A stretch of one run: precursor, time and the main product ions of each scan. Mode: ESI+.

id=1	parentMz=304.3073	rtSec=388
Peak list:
* x=58.0717 y=228
* x=91.0586 y=9999
* x=92.0617 y=524
* x=212.2399 y=8969
* x=213.2424 y=1355

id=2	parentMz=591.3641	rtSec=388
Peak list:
* x=116.0744 y=558
* x=130.0686 y=270
* x=188.1462 y=2839
* x=189.1491 y=481
* x=222.1300 y=5395
* x=223.1329 y=848
* x=229.1570 y=684
* x=335.2133 y=9999
* x=336.2166 y=2551
* x=337.2184 y=271
* x=363.2079 y=4206
* x=364.2103 y=1207
* x=476.2908 y=953
* x=589.8275 y=444

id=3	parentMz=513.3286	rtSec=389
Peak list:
* x=86.1005 y=310
* x=104.1090 y=636
* x=157.1059 y=219
* x=184.0757 y=1575
* x=240.1045 y=467
* x=280.1563 y=261
* x=338.2089 y=286
* x=413.2328 y=429
* x=473.1977 y=231
* x=493.2964 y=1209
* x=494.2915 y=246
* x=503.3037 y=616
* x=510.2939 y=574
* x=511.3021 y=9999

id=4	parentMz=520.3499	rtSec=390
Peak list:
* x=86.1010 y=465
* x=104.1112 y=2418
* x=125.0034 y=702
* x=184.0765 y=9999
* x=185.0798 y=692
* x=258.1131 y=296
* x=337.2751 y=270
* x=502.3307 y=377

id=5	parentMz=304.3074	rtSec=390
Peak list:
* x=91.0585 y=9828
* x=92.0630 y=865
* x=212.2401 y=9999
* x=213.2436 y=1223

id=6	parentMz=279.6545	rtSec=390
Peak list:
* x=86.1009 y=1720
* x=104.1114 y=6166
* x=112.9950 y=2707
* x=125.0034 y=3164
* x=131.0049 y=1835
* x=136.9346 y=2707
* x=149.0143 y=1398
* x=154.9444 y=2012
* x=162.9495 y=2358
* x=172.9556 y=1482
* x=180.9610 y=2320
* x=184.0764 y=9999
* x=198.9708 y=2702
* x=216.9802 y=2112

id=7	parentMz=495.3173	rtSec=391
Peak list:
* x=165.0938 y=225
* x=184.0749 y=264
* x=188.1490 y=140
* x=191.1067 y=144
* x=222.1303 y=184
* x=327.1946 y=780
* x=335.2204 y=112
* x=355.1905 y=380
* x=356.1928 y=109
* x=411.2523 y=1306
* x=412.2554 y=513
* x=477.2988 y=162
* x=493.2928 y=128
* x=495.3101 y=9999

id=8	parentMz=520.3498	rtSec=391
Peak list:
* x=86.1008 y=539
* x=104.1110 y=2549
* x=125.0036 y=716
* x=184.0762 y=9999
* x=185.0791 y=597
* x=258.1118 y=283
* x=337.2760 y=290
* x=502.3295 y=371

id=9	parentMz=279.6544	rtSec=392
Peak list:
* x=104.1111 y=5620
* x=112.9956 y=2588
* x=125.0043 y=4116
* x=131.0050 y=1808
* x=136.9341 y=3986
* x=149.0170 y=1642
* x=154.9447 y=1943
* x=162.9505 y=1723
* x=172.9566 y=1481
* x=180.9615 y=1774
* x=184.0760 y=9999
* x=198.9700 y=3071
* x=216.9813 y=2270
* x=228.9811 y=1388

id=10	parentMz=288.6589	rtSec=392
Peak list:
* x=93.0737 y=470
* x=121.1059 y=480
* x=125.0042 y=560
* x=140.9865 y=512
* x=143.0033 y=715
* x=147.1183 y=587
* x=149.0180 y=646
* x=157.0161 y=459
* x=184.0757 y=1719
* x=218.0569 y=1025
* x=233.0833 y=9999
* x=234.0864 y=1489
* x=240.0964 y=603
* x=256.0081 y=459

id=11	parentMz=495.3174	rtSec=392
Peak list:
* x=130.0677 y=844
* x=165.0937 y=970
* x=184.0753 y=1437
* x=188.1451 y=2668
* x=222.1298 y=9999
* x=223.1332 y=1751
* x=327.1946 y=1578
* x=333.2425 y=648
* x=335.2120 y=3187
* x=336.2195 y=711
* x=347.2337 y=628
* x=355.1914 y=632
* x=411.2521 y=4464
* x=412.2537 y=1421

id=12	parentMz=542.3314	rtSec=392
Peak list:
* x=86.1000 y=427
* x=104.1104 y=2976
* x=123.0477 y=316
* x=146.9842 y=1659
* x=184.0756 y=1340
* x=337.2087 y=279
* x=337.2733 y=1242
* x=338.2817 y=271
* x=483.2485 y=9999
* x=484.2524 y=2690
* x=485.2578 y=380
* x=503.3376 y=403
* x=521.3162 y=329
* x=540.3182 y=409

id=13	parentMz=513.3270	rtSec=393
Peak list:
* x=184.0772 y=402
* x=369.1992 y=267
* x=371.1834 y=207
* x=493.2908 y=674
* x=495.3126 y=232
* x=511.2149 y=382
* x=511.3036 y=9999

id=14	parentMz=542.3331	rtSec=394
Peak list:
* x=86.1008 y=669
* x=104.1102 y=2641
* x=123.0486 y=571
* x=146.9837 y=1290
* x=147.1181 y=604
* x=184.0772 y=735
* x=337.2755 y=900
* x=347.3013 y=472
* x=421.1194 y=756
* x=439.2128 y=399
* x=483.2486 y=9999
* x=484.2515 y=1733
* x=485.2553 y=427
* x=521.3145 y=481

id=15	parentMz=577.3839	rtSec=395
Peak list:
* x=97.0690 y=1450
* x=109.0682 y=1698
* x=141.0215 y=5258
* x=159.0315 y=1203
* x=203.1459 y=863
* x=217.1606 y=625
* x=253.1959 y=901
* x=257.1922 y=3347
* x=271.2090 y=1366
* x=365.3210 y=1277
* x=383.3315 y=9999
* x=384.3337 y=3349
* x=401.3419 y=3181
* x=402.3475 y=1189

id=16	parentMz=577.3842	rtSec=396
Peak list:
* x=97.0684 y=1465
* x=109.0683 y=1651
* x=141.0215 y=5087
* x=159.0325 y=1389
* x=203.1439 y=709
* x=253.1962 y=946
* x=257.1915 y=3042
* x=258.1952 y=709
* x=271.2064 y=1500
* x=365.3217 y=1512
* x=383.3316 y=9999
* x=384.3349 y=3242
* x=401.3422 y=2436
* x=402.3478 y=980

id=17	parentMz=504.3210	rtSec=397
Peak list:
* x=81.0741 y=733
* x=95.0898 y=848
* x=103.0784 y=868
* x=131.0743 y=2856
* x=181.0804 y=791
* x=184.0742 y=906
* x=201.0969 y=1772
* x=230.1205 y=1090
* x=337.2724 y=861
* x=468.2987 y=9999
* x=468.7983 y=3431
* x=469.3016 y=1205
* x=501.3592 y=1652
* x=502.3512 y=1811

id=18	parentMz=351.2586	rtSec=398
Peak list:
* x=95.0884 y=735
* x=98.9789 y=2091
* x=107.0889 y=592
* x=121.0333 y=586
* x=123.0456 y=557
* x=139.0459 y=550
* x=161.1368 y=571
* x=179.0379 y=742
* x=190.9869 y=1099
* x=197.0450 y=821
* x=345.1780 y=721
* x=349.2386 y=9999

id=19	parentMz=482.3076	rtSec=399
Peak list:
* x=117.0957 y=343
* x=131.0731 y=341
* x=135.1208 y=280
* x=147.1221 y=251
* x=165.0945 y=327
* x=201.0989 y=712
* x=308.2968 y=9999
* x=309.2995 y=2568
* x=315.2292 y=280
* x=411.3244 y=267
* x=446.2880 y=1857
* x=446.7916 y=932
* x=447.2876 y=383
* x=463.2843 y=305

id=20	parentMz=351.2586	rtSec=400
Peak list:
* x=98.9813 y=1316
* x=106.0712 y=839
* x=123.0475 y=9999
* x=124.0504 y=1351
* x=147.0007 y=930
* x=157.1049 y=839
* x=190.9911 y=965
* x=193.1205 y=1010
* x=197.1466 y=897
* x=333.2465 y=1509
* x=349.1628 y=862
* x=349.2379 y=8318

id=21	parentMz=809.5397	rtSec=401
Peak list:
* x=131.0735 y=2800
* x=483.3104 y=2201
* x=737.5027 y=9999
* x=738.5048 y=3084

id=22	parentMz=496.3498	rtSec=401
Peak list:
* x=86.1005 y=442
* x=104.1110 y=2201
* x=125.0035 y=770
* x=184.0761 y=9999
* x=185.0798 y=660
* x=258.1125 y=225
* x=313.2759 y=457
* x=478.3297 y=401

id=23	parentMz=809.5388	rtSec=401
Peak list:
* x=131.0733 y=5911
* x=483.3132 y=1817
* x=737.5032 y=9999
* x=738.5083 y=3317

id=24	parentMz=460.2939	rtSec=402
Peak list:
* x=95.0892 y=702
* x=107.0890 y=834
* x=121.1076 y=726
* x=147.1214 y=932
* x=151.0788 y=9999
* x=152.0834 y=1321
* x=159.1206 y=904
* x=165.0927 y=853
* x=173.1353 y=702
* x=177.0937 y=702
* x=191.1082 y=2356
* x=205.1248 y=1968
* x=423.3306 y=839
* x=424.7799 y=721

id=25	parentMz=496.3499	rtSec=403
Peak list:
* x=86.1011 y=507
* x=104.1110 y=2236
* x=125.0036 y=770
* x=184.0762 y=9999
* x=185.0797 y=653
* x=258.1117 y=317
* x=313.2766 y=418
* x=478.3311 y=381

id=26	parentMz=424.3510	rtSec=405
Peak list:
* x=85.0329 y=9999
* x=95.0887 y=1459
* x=105.0727 y=839
* x=107.0899 y=746
* x=119.0897 y=989
* x=122.0292 y=1180
* x=133.1055 y=1133
* x=144.1067 y=1979
* x=147.1201 y=667
* x=191.1098 y=737
* x=317.1759 y=810
* x=335.1905 y=4614
* x=336.1982 y=798
* x=353.2006 y=2893

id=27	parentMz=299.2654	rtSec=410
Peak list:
* x=81.0749 y=7153
* x=83.0906 y=5048
* x=93.0741 y=3899
* x=95.0902 y=9999
* x=97.1055 y=4626
* x=107.0894 y=5449
* x=109.1044 y=6044
* x=119.0902 y=3872
* x=121.1051 y=5497
* x=133.1050 y=4885
* x=135.1207 y=4052
* x=147.1204 y=4763
* x=149.1357 y=3183
* x=161.1362 y=3740

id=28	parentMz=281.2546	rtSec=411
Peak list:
* x=69.0755 y=2573
* x=81.0744 y=6503
* x=83.0901 y=3557
* x=93.0746 y=3623
* x=95.0897 y=9999
* x=97.1051 y=3562
* x=107.0895 y=4018
* x=109.1049 y=7509
* x=119.0894 y=3066
* x=121.1051 y=4013
* x=123.1203 y=2688
* x=133.1041 y=5288
* x=135.1205 y=3640
* x=147.1208 y=3930

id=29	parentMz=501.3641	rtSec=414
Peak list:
* x=104.1100 y=467
* x=107.0905 y=439
* x=117.0916 y=318
* x=131.0731 y=1542
* x=191.1086 y=305
* x=263.2136 y=305
* x=337.2660 y=299
* x=350.2372 y=315
* x=353.2028 y=299
* x=431.2086 y=388
* x=443.2514 y=725
* x=445.2647 y=394
* x=498.3620 y=1243
* x=499.3756 y=9999

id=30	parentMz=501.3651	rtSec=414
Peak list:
* x=86.1003 y=516
* x=104.1107 y=349
* x=131.0871 y=295
* x=151.0792 y=513
* x=191.1083 y=292
* x=281.1476 y=381
* x=350.2398 y=372
* x=361.1874 y=449
* x=371.2162 y=311
* x=413.1985 y=871
* x=419.2277 y=279
* x=443.2537 y=564
* x=498.3673 y=1336
* x=499.3760 y=9999

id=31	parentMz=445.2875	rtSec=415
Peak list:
* x=95.0900 y=2509
* x=109.1064 y=2163
* x=121.1045 y=2138
* x=123.1206 y=2125
* x=147.1227 y=2483
* x=161.1348 y=2323
* x=165.0953 y=9999
* x=181.0842 y=3843
* x=201.1002 y=5150
* x=203.1128 y=2384
* x=230.1184 y=4201
* x=409.2714 y=5918
* x=409.7660 y=2780
* x=425.3418 y=4448

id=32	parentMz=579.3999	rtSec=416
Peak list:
* x=135.1201 y=1222
* x=141.0216 y=4433
* x=159.0321 y=1116
* x=161.1357 y=992
* x=187.1513 y=1151
* x=241.1967 y=2190
* x=255.2124 y=1433
* x=259.2074 y=1147
* x=367.3378 y=9999
* x=368.3409 y=3598
* x=385.3478 y=5346
* x=386.3495 y=2134
* x=577.3588 y=2341
* x=577.8577 y=1618

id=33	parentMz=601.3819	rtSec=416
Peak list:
* x=163.0022 y=772
* x=165.0943 y=847
* x=181.0139 y=727
* x=199.0241 y=8193
* x=200.0279 y=685
* x=217.0347 y=4763
* x=218.0372 y=428
* x=367.3383 y=464
* x=369.3499 y=682
* x=425.3391 y=9999
* x=426.3432 y=3083
* x=427.3471 y=471
* x=599.3716 y=2087
* x=599.8759 y=1352

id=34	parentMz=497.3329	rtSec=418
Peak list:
* x=104.1119 y=413
* x=184.0762 y=1576
* x=495.3085 y=9999

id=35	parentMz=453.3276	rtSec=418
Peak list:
* x=81.0761 y=1869
* x=86.0987 y=1121
* x=95.0885 y=1956
* x=107.0894 y=1308
* x=109.1047 y=1418
* x=115.0400 y=9999
* x=135.1205 y=2055
* x=137.0627 y=3988
* x=151.0766 y=1308
* x=161.1327 y=1330
* x=165.0939 y=4725
* x=177.0949 y=1869
* x=205.1337 y=1153
* x=361.2751 y=1395

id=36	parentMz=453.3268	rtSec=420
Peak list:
* x=95.0889 y=3184
* x=115.0395 y=9999
* x=121.1052 y=1949
* x=123.0483 y=2661
* x=123.1200 y=1991
* x=135.1192 y=4379
* x=137.0634 y=4108
* x=137.0995 y=2074
* x=159.1207 y=2808
* x=165.0947 y=7987
* x=177.1674 y=2158
* x=205.1237 y=2577
* x=357.2868 y=2158
* x=361.2684 y=2012

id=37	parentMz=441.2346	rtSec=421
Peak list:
* x=81.0726 y=1343
* x=95.0894 y=1460
* x=109.1051 y=1449
* x=133.1058 y=1247
* x=135.1208 y=2056
* x=144.0856 y=1364
* x=147.1208 y=1887
* x=149.1386 y=1738
* x=165.0942 y=9999
* x=174.0933 y=1258
* x=177.0954 y=1407
* x=201.1022 y=1343
* x=205.1243 y=1844
* x=409.2704 y=1652

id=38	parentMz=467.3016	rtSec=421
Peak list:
* x=105.0743 y=2791
* x=123.1199 y=3067
* x=133.1028 y=2913
* x=147.1217 y=4292
* x=248.1462 y=2514
* x=289.1357 y=2700
* x=292.3033 y=5183
* x=293.3079 y=3497
* x=389.2169 y=3709
* x=438.2869 y=2913
* x=447.2601 y=3097
* x=464.2988 y=2514
* x=465.2417 y=2883
* x=465.3003 y=9999

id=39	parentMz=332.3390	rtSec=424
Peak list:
* x=91.0374 y=294
* x=91.0584 y=8852
* x=92.0622 y=735
* x=117.0748 y=291
* x=119.0901 y=561
* x=240.2713 y=9789
* x=241.2746 y=1442
* x=332.3341 y=9999

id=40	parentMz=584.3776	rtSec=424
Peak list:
* x=103.0789 y=951
* x=117.0957 y=961
* x=131.0736 y=6305
* x=133.0865 y=822
* x=175.1338 y=591
* x=189.1128 y=594
* x=201.0970 y=801
* x=223.1304 y=642
* x=230.1187 y=1378
* x=259.1400 y=604
* x=548.3585 y=9999
* x=548.8576 y=6124
* x=549.3585 y=2214
* x=549.8578 y=702

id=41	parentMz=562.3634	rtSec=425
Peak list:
* x=103.0793 y=844
* x=115.0788 y=495
* x=117.0939 y=688
* x=131.0739 y=6039
* x=132.0762 y=515
* x=181.0856 y=491
* x=201.1017 y=599
* x=259.1427 y=878
* x=327.1774 y=415
* x=353.2482 y=536
* x=526.3417 y=9999
* x=526.8452 y=5315
* x=527.3441 y=2287
* x=559.3821 y=418

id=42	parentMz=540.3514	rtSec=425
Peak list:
* x=87.0517 y=428
* x=103.0799 y=912
* x=131.0738 y=4911
* x=133.0901 y=452
* x=173.0884 y=393
* x=194.1138 y=472
* x=201.0983 y=1186
* x=230.1166 y=647
* x=259.1396 y=1039
* x=403.2332 y=456
* x=504.3297 y=9999
* x=504.8307 y=6628
* x=505.3321 y=2011
* x=505.8331 y=710

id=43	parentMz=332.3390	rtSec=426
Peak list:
* x=81.0740 y=270
* x=91.0585 y=9335
* x=92.0632 y=533
* x=240.2714 y=9999
* x=241.2748 y=1367
* x=314.0858 y=318

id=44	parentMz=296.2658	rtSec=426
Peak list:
* x=81.0404 y=393
* x=83.0875 y=317
* x=93.0759 y=439
* x=95.0896 y=687
* x=98.0620 y=481
* x=110.0638 y=2624
* x=119.0906 y=305
* x=135.1208 y=328
* x=147.1190 y=732
* x=194.1552 y=305
* x=250.2536 y=1774
* x=278.2493 y=9999
* x=279.2520 y=1118
* x=280.2607 y=359

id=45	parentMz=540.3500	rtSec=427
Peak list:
* x=103.0797 y=1430
* x=117.0935 y=1238
* x=131.0729 y=3393
* x=132.0788 y=574
* x=133.0883 y=842
* x=175.1370 y=1042
* x=201.0985 y=1238
* x=230.1165 y=1100
* x=259.1420 y=637
* x=288.1646 y=592
* x=504.3282 y=9999
* x=504.8281 y=4967
* x=505.3307 y=1380
* x=505.8330 y=695

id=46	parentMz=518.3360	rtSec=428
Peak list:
* x=117.0948 y=1982
* x=131.0750 y=3007
* x=175.1346 y=1128
* x=184.0757 y=2044
* x=201.0976 y=1292
* x=230.1182 y=1574
* x=375.1964 y=1120
* x=482.3157 y=9999
* x=482.8179 y=6947
* x=483.3182 y=2749
* x=483.8264 y=830
* x=489.3299 y=1300
* x=515.3370 y=1198
* x=516.3273 y=1026

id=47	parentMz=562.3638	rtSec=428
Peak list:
* x=103.0434 y=1999
* x=115.0799 y=1563
* x=117.0935 y=2927
* x=131.0727 y=8156
* x=133.0999 y=1536
* x=175.1345 y=3721
* x=233.1747 y=2318
* x=289.1262 y=1933
* x=526.3426 y=9999
* x=526.8425 y=7628
* x=527.3433 y=2648
* x=533.3550 y=3535
* x=534.3566 y=1549
* x=559.2988 y=1483

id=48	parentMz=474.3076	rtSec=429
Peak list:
* x=95.0887 y=947
* x=109.1051 y=857
* x=131.0726 y=1877
* x=165.0937 y=3528
* x=174.0947 y=744
* x=181.0842 y=1155
* x=188.1434 y=755
* x=191.1082 y=817
* x=201.0975 y=1104
* x=203.1116 y=918
* x=230.1214 y=874
* x=438.2912 y=9999
* x=438.7925 y=5975
* x=439.2938 y=1020

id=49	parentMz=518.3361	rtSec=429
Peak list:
* x=103.0402 y=2919
* x=117.0950 y=7381
* x=131.0740 y=4923
* x=175.1356 y=5684
* x=184.0757 y=3834
* x=433.2441 y=3266
* x=482.3167 y=9999
* x=482.8135 y=8603
* x=483.3201 y=3136
* x=489.3201 y=4114
* x=491.2897 y=3570
* x=515.2798 y=3527
* x=515.3664 y=6252
* x=516.3757 y=2830

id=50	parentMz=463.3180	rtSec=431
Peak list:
* x=103.0794 y=643
* x=131.0741 y=3569
* x=132.0801 y=597
* x=149.1353 y=906
* x=151.0782 y=9999
* x=152.0811 y=964
* x=165.0950 y=1699
* x=191.1105 y=1889
* x=192.1117 y=702
* x=385.2194 y=564
* x=389.2604 y=584
* x=403.2281 y=964
* x=460.3303 y=1116
* x=461.2746 y=728

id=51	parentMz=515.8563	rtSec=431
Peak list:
* x=79.0698 y=3227
* x=99.0834 y=2812
* x=117.0940 y=8881
* x=175.1359 y=4599
* x=331.2115 y=2971
* x=433.2413 y=5908
* x=482.3120 y=8212
* x=482.8198 y=3706
* x=487.3268 y=2971
* x=489.3256 y=7953
* x=489.8260 y=3962
* x=513.3100 y=6962
* x=514.2668 y=9999
* x=514.3235 y=2939

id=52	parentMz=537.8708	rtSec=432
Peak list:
* x=103.0424 y=3491
* x=117.0941 y=9345
* x=131.0748 y=9379
* x=175.1376 y=5165
* x=313.1950 y=4582
* x=361.1879 y=3635
* x=419.2288 y=4255
* x=477.2669 y=7016
* x=497.3627 y=7270
* x=504.3313 y=9999
* x=504.8294 y=6435
* x=505.2971 y=3781
* x=511.3372 y=5927
* x=535.3154 y=9452

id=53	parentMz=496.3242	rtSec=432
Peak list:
* x=98.9908 y=3548
* x=99.0866 y=3387
* x=116.0726 y=7374
* x=124.0436 y=4151
* x=131.0724 y=3749
* x=155.0120 y=5362
* x=165.0948 y=6854
* x=184.0760 y=7782
* x=307.1499 y=3427
* x=460.2990 y=9999
* x=460.8020 y=7374
* x=461.3095 y=5721
* x=467.3081 y=9231
* x=493.2997 y=5888

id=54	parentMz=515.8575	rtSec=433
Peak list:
* x=103.0434 y=5000
* x=117.0941 y=7115
* x=175.1343 y=5303
* x=247.1559 y=3319
* x=274.1430 y=3448
* x=317.1634 y=5779
* x=331.2314 y=3620
* x=375.2012 y=5905
* x=482.3245 y=3965
* x=513.3159 y=9999
* x=513.3520 y=9271
* x=514.2692 y=5517

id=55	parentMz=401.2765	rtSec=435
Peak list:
* x=109.1066 y=550
* x=121.1046 y=728
* x=135.1232 y=601
* x=137.0629 y=1348
* x=147.1211 y=428
* x=149.1355 y=784
* x=151.0782 y=9999
* x=152.0823 y=963
* x=165.0962 y=583
* x=177.0938 y=751
* x=191.1099 y=4453
* x=192.1146 y=671
* x=205.1249 y=1423
* x=357.1916 y=507

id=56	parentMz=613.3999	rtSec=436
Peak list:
* x=103.0803 y=1189
* x=117.0940 y=998
* x=131.0741 y=7545
* x=132.0771 y=717
* x=175.1357 y=746
* x=189.1156 y=754
* x=201.0995 y=870
* x=230.1212 y=1118
* x=259.1414 y=713
* x=577.3773 y=9999
* x=577.8779 y=6351
* x=578.3785 y=2811
* x=578.8795 y=1069
* x=609.3755 y=600

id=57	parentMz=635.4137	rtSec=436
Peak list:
* x=81.0371 y=900
* x=103.0791 y=1423
* x=117.0946 y=1429
* x=131.0739 y=9629
* x=132.0770 y=691
* x=133.0856 y=952
* x=175.1371 y=1044
* x=189.1140 y=1174
* x=230.1224 y=959
* x=259.1423 y=1148
* x=599.3895 y=9999
* x=599.8900 y=7366
* x=600.3926 y=4723
* x=600.8987 y=972

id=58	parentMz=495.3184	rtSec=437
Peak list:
* x=98.9881 y=3043
* x=155.0137 y=9999
* x=165.0942 y=2377
* x=184.0731 y=2392
* x=331.2147 y=2229
* x=389.2152 y=2751
* x=389.2542 y=1644
* x=447.2535 y=1514
* x=467.3069 y=3468
* x=477.3004 y=2246
* x=493.2874 y=4282

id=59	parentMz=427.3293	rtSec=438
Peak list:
* x=107.0897 y=326
* x=123.1218 y=291
* x=135.1216 y=588
* x=147.1215 y=371
* x=149.1371 y=288
* x=151.0786 y=9999
* x=152.0822 y=1097
* x=165.0952 y=593
* x=177.0946 y=334
* x=191.1090 y=2217
* x=203.1078 y=315
* x=205.1259 y=817
* x=339.2240 y=659
* x=357.2341 y=515

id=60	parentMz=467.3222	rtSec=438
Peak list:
* x=149.1364 y=520
* x=151.0804 y=2702
* x=194.1344 y=800
* x=205.1246 y=520
* x=242.1458 y=554
* x=317.2052 y=568
* x=317.2477 y=9999
* x=318.2519 y=1963
* x=464.3079 y=773
* x=465.2999 y=2476

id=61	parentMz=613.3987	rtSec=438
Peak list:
* x=81.0362 y=1007
* x=103.0802 y=1533
* x=117.0943 y=1574
* x=131.0745 y=7880
* x=132.0790 y=966
* x=151.0799 y=609
* x=175.1358 y=673
* x=189.1127 y=649
* x=201.0966 y=673
* x=230.1194 y=720
* x=577.3774 y=9999
* x=577.8795 y=6567
* x=578.3815 y=3283
* x=611.3763 y=696

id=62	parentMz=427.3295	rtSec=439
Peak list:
* x=95.0881 y=328
* x=109.1059 y=371
* x=121.1038 y=289
* x=135.1191 y=386
* x=147.1201 y=269
* x=149.1356 y=263
* x=151.0789 y=9999
* x=152.0816 y=1089
* x=165.0953 y=688
* x=177.0936 y=414
* x=191.1095 y=2131
* x=205.1252 y=940
* x=339.2245 y=724
* x=357.2314 y=408

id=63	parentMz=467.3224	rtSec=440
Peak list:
* x=133.1041 y=992
* x=151.0775 y=1498
* x=155.0160 y=850
* x=167.1129 y=870
* x=233.1407 y=1578
* x=242.1449 y=799
* x=317.2479 y=9999
* x=318.2498 y=1285
* x=465.3013 y=4168

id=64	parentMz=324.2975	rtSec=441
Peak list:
* x=62.0665 y=2474
* x=67.0596 y=2827
* x=79.0592 y=2379
* x=81.0746 y=8681
* x=93.0748 y=2394
* x=95.0898 y=9999
* x=107.0892 y=1698
* x=109.1051 y=5073
* x=119.0897 y=1849
* x=121.1051 y=2119
* x=123.1204 y=1771
* x=133.1043 y=2585
* x=306.2812 y=7890
* x=307.2666 y=2712

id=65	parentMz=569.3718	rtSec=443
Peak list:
* x=87.0465 y=3678
* x=103.0425 y=5147
* x=117.0941 y=9999
* x=131.0746 y=5586
* x=175.1358 y=8653
* x=233.1767 y=3959
* x=303.1421 y=3311
* x=361.1865 y=5394
* x=419.2230 y=4940
* x=533.3517 y=9407
* x=533.8542 y=4625
* x=535.3058 y=3976
* x=540.3579 y=6429
* x=540.8522 y=5345

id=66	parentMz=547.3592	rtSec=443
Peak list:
* x=117.0943 y=8542
* x=131.0733 y=4343
* x=175.1357 y=3490
* x=236.0762 y=3475
* x=294.1130 y=2558
* x=375.2068 y=2834
* x=433.2404 y=5246
* x=487.2776 y=2256
* x=487.3107 y=2623
* x=505.3246 y=2938
* x=511.3377 y=9999
* x=511.8405 y=4880
* x=518.3408 y=6596
* x=518.8425 y=2912

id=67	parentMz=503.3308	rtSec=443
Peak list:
* x=103.0764 y=419
* x=117.0959 y=377
* x=131.0736 y=1839
* x=175.1378 y=639
* x=201.0996 y=502
* x=230.1193 y=582
* x=403.2355 y=451
* x=461.2713 y=400
* x=467.3109 y=9999
* x=467.8111 y=5730
* x=468.3096 y=1534
* x=500.3369 y=432
* x=500.3799 y=387
* x=501.3383 y=863

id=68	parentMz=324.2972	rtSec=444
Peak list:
* x=62.0656 y=289
* x=67.0589 y=409
* x=79.0588 y=309
* x=81.0752 y=864
* x=93.0738 y=390
* x=95.0894 y=923
* x=107.0885 y=319
* x=109.1059 y=566
* x=121.1062 y=305
* x=147.1202 y=308
* x=184.2095 y=1293
* x=186.2247 y=9999
* x=187.2280 y=729
* x=306.2819 y=750

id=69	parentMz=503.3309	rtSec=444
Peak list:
* x=103.0772 y=361
* x=117.0943 y=368
* x=122.0313 y=547
* x=131.0746 y=1560
* x=181.0834 y=368
* x=201.0977 y=764
* x=331.2087 y=400
* x=447.2862 y=344
* x=467.3115 y=9999
* x=467.8126 y=5590
* x=468.3137 y=1795
* x=500.3798 y=610
* x=501.3133 y=561
* x=501.3551 y=855

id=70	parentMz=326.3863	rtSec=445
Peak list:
* x=67.0598 y=247
* x=79.0596 y=254
* x=81.0742 y=820
* x=91.0586 y=239
* x=95.0894 y=530
* x=109.1055 y=436
* x=184.2091 y=1280
* x=186.2244 y=9999
* x=187.2275 y=1135
* x=306.2818 y=668
* x=307.2671 y=230

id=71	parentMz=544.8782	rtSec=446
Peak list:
* x=103.0437 y=6469
* x=117.0946 y=7548
* x=146.9834 y=4770
* x=175.1358 y=7812
* x=233.1790 y=4314
* x=375.1978 y=6176
* x=433.2400 y=7680
* x=487.2779 y=9379
* x=491.2791 y=4868
* x=511.3382 y=6537
* x=518.3423 y=9999
* x=541.3506 y=4868
* x=543.3168 y=5131
* x=543.3605 y=6860

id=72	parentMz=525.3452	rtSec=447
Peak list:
* x=104.1099 y=2703
* x=117.0586 y=564
* x=117.0944 y=364
* x=125.0042 y=664
* x=131.0735 y=361
* x=184.0757 y=9999
* x=185.0803 y=598
* x=258.1151 y=277
* x=331.1712 y=305
* x=341.3038 y=728
* x=489.8257 y=439
* x=496.3318 y=737
* x=496.8297 y=318
* x=506.3613 y=630

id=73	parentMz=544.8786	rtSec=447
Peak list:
* x=87.0490 y=4177
* x=103.0437 y=5229
* x=117.0927 y=9999
* x=161.0856 y=3520
* x=175.1363 y=4704
* x=317.1529 y=5063
* x=375.2003 y=7070
* x=433.2409 y=5361
* x=487.2850 y=5659
* x=488.2908 y=4802
* x=511.3205 y=3847
* x=518.3441 y=7665
* x=519.3365 y=4472
* x=543.3248 y=3156

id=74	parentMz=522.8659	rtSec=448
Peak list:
* x=86.1026 y=392
* x=104.1112 y=2125
* x=105.1152 y=304
* x=117.0934 y=365
* x=125.0028 y=506
* x=184.0762 y=9999
* x=185.0786 y=458
* x=258.1137 y=371
* x=331.1767 y=347
* x=341.3056 y=615
* x=489.3302 y=422
* x=496.3311 y=1537
* x=496.8325 y=506
* x=521.3018 y=470

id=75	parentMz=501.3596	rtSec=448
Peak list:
* x=131.0744 y=485
* x=175.1394 y=204
* x=259.1351 y=162
* x=467.3118 y=1592
* x=467.8080 y=848
* x=468.3192 y=242
* x=498.3187 y=334
* x=499.3281 y=727
* x=499.3759 y=944
* x=501.3557 y=9999

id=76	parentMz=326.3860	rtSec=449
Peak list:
* x=67.0606 y=272
* x=79.0599 y=262
* x=81.0750 y=383
* x=95.0887 y=748
* x=109.1053 y=310
* x=121.1077 y=297
* x=133.1050 y=264
* x=184.2084 y=1023
* x=186.2242 y=9999
* x=187.2294 y=1230

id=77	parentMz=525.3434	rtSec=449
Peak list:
* x=86.1012 y=506
* x=104.1105 y=2250
* x=117.0581 y=601
* x=117.0944 y=669
* x=125.0014 y=533
* x=175.1334 y=438
* x=184.0761 y=9999
* x=331.1778 y=722
* x=341.3059 y=504
* x=389.2134 y=758
* x=447.2544 y=468
* x=496.3283 y=1389
* x=496.8325 y=637
* x=505.3011 y=598

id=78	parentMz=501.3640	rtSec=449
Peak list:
* x=87.0483 y=1672
* x=131.0724 y=2253
* x=161.1344 y=1275
* x=175.1477 y=1738
* x=259.1438 y=1341
* x=467.3104 y=9999
* x=467.8129 y=6443
* x=468.3125 y=1408
* x=498.3339 y=1689
* x=499.3295 y=7352
* x=499.3745 y=7070

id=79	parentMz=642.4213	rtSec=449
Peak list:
* x=103.0795 y=1184
* x=131.0738 y=5783
* x=165.0944 y=8553
* x=166.0963 y=1255
* x=175.1372 y=499
* x=189.1143 y=511
* x=259.1389 y=660
* x=429.3752 y=785
* x=469.3676 y=9999
* x=470.3697 y=2638
* x=606.4003 y=6359
* x=606.8996 y=3974
* x=607.3986 y=1564
* x=607.9056 y=705

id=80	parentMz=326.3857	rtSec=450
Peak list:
* x=81.0722 y=441
* x=91.0560 y=382
* x=93.0733 y=369
* x=95.0895 y=516
* x=121.1035 y=341
* x=184.2086 y=1505
* x=186.2245 y=9999
* x=187.2278 y=1714

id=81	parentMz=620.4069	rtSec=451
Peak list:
* x=103.0802 y=1850
* x=117.0939 y=2427
* x=131.0742 y=9999
* x=165.0938 y=865
* x=175.1345 y=2004
* x=201.0964 y=1518
* x=353.1997 y=1104
* x=391.2352 y=949
* x=463.2516 y=822
* x=540.0028 y=1343
* x=584.3834 y=9581
* x=584.8854 y=7432
* x=585.3845 y=4205
* x=617.4047 y=970

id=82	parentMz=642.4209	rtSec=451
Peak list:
* x=103.0791 y=597
* x=117.0940 y=1616
* x=131.0734 y=3591
* x=165.0939 y=9999
* x=166.0957 y=648
* x=175.1361 y=1776
* x=189.1155 y=796
* x=199.0243 y=847
* x=429.3711 y=675
* x=469.3647 y=8194
* x=470.3736 y=2072
* x=606.4008 y=3485
* x=606.8982 y=2198
* x=607.3985 y=1417

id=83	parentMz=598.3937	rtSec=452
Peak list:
* x=103.0419 y=520
* x=103.0797 y=848
* x=117.0946 y=1683
* x=131.0739 y=5722
* x=175.1369 y=825
* x=233.1772 y=479
* x=279.2311 y=798
* x=327.1762 y=470
* x=462.2732 y=492
* x=533.3453 y=620
* x=562.3702 y=9999
* x=562.8732 y=5396
* x=563.3748 y=1591
* x=563.8746 y=689

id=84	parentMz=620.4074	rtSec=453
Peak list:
* x=99.0852 y=1470
* x=103.0792 y=1391
* x=117.0943 y=4261
* x=131.0737 y=7128
* x=165.0944 y=1012
* x=175.1353 y=2718
* x=189.1199 y=1138
* x=233.1749 y=1154
* x=313.1982 y=1035
* x=540.0097 y=2220
* x=579.3325 y=1083
* x=584.3801 y=9999
* x=584.8860 y=6331
* x=585.3906 y=3382

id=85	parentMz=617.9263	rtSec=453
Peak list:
* x=103.0811 y=2217
* x=117.0950 y=8554
* x=118.0981 y=1981
* x=131.0732 y=9574
* x=133.0874 y=1949
* x=175.1340 y=4621
* x=233.1756 y=3081
* x=347.1746 y=2406
* x=463.2505 y=2342
* x=540.0063 y=2468
* x=584.3841 y=9999
* x=584.8851 y=9887
* x=585.3840 y=3711
* x=591.3886 y=2563

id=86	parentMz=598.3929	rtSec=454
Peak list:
* x=99.0869 y=1297
* x=103.0413 y=1075
* x=103.0792 y=1567
* x=117.0946 y=4904
* x=131.0729 y=5569
* x=175.1350 y=3232
* x=233.1763 y=1690
* x=361.1847 y=1755
* x=419.2239 y=1370
* x=535.3087 y=1386
* x=562.3686 y=9999
* x=562.8745 y=6110
* x=563.3719 y=2223
* x=569.3817 y=1485

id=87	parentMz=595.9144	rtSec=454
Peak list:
* x=103.0423 y=2680
* x=117.0947 y=9999
* x=131.0747 y=8432
* x=175.1349 y=7558
* x=361.1821 y=2505
* x=419.2298 y=2973
* x=457.3303 y=4377
* x=477.2714 y=2488
* x=562.3755 y=8608
* x=562.8733 y=6948
* x=563.3734 y=2746
* x=569.3796 y=4199
* x=569.8773 y=4184
* x=594.3484 y=2778

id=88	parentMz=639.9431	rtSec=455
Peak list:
* x=108.0896 y=4240
* x=117.0942 y=9408
* x=131.0739 y=3859
* x=165.0948 y=9999
* x=175.1355 y=9198
* x=391.1967 y=3628
* x=449.2333 y=4682
* x=565.3168 y=3354
* x=606.3898 y=5146
* x=606.8914 y=3376
* x=613.4012 y=7973
* x=613.9117 y=5400
* x=623.3636 y=4536
* x=636.4213 y=9745

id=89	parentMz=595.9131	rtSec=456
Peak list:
* x=103.0436 y=2632
* x=117.0940 y=9999
* x=157.1229 y=2241
* x=175.1368 y=8686
* x=233.1772 y=2450
* x=303.1421 y=2204
* x=313.2005 y=2759
* x=361.1873 y=3103
* x=477.2697 y=2595
* x=535.3076 y=2739
* x=562.3744 y=2585
* x=569.3820 y=4255
* x=569.8849 y=3213
* x=593.3470 y=2187

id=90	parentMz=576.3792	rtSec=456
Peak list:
* x=103.0433 y=5491
* x=108.0892 y=2782
* x=115.0791 y=2893
* x=117.0952 y=9999
* x=131.0741 y=4430
* x=175.1356 y=9286
* x=233.1765 y=2893
* x=375.2008 y=5934
* x=433.2458 y=3589
* x=505.3346 y=2839
* x=540.3549 y=7286
* x=540.8627 y=8073
* x=547.3647 y=5878
* x=547.8702 y=4834

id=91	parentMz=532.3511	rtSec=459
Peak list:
* x=117.0965 y=483
* x=131.0736 y=2288
* x=132.0750 y=356
* x=175.1362 y=465
* x=201.1021 y=505
* x=230.1200 y=397
* x=389.2638 y=510
* x=403.2358 y=591
* x=447.2929 y=397
* x=461.2752 y=343
* x=496.3305 y=9999
* x=496.8327 y=6260
* x=497.3377 y=1872
* x=505.3373 y=406

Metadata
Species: Mus musculus
MS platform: impact
Run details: material: feces; time: day 10 post-infection; health: Chagas disease (infected); method: LC-MS C18 positive ESI, maXis Impact; infection phase: post; latitude and longitude as deposited: 32.84 N, 117.26 W; treatment: Trypanosoma cruzi infection (CL+Luc); extract: 50% methanol
Accession: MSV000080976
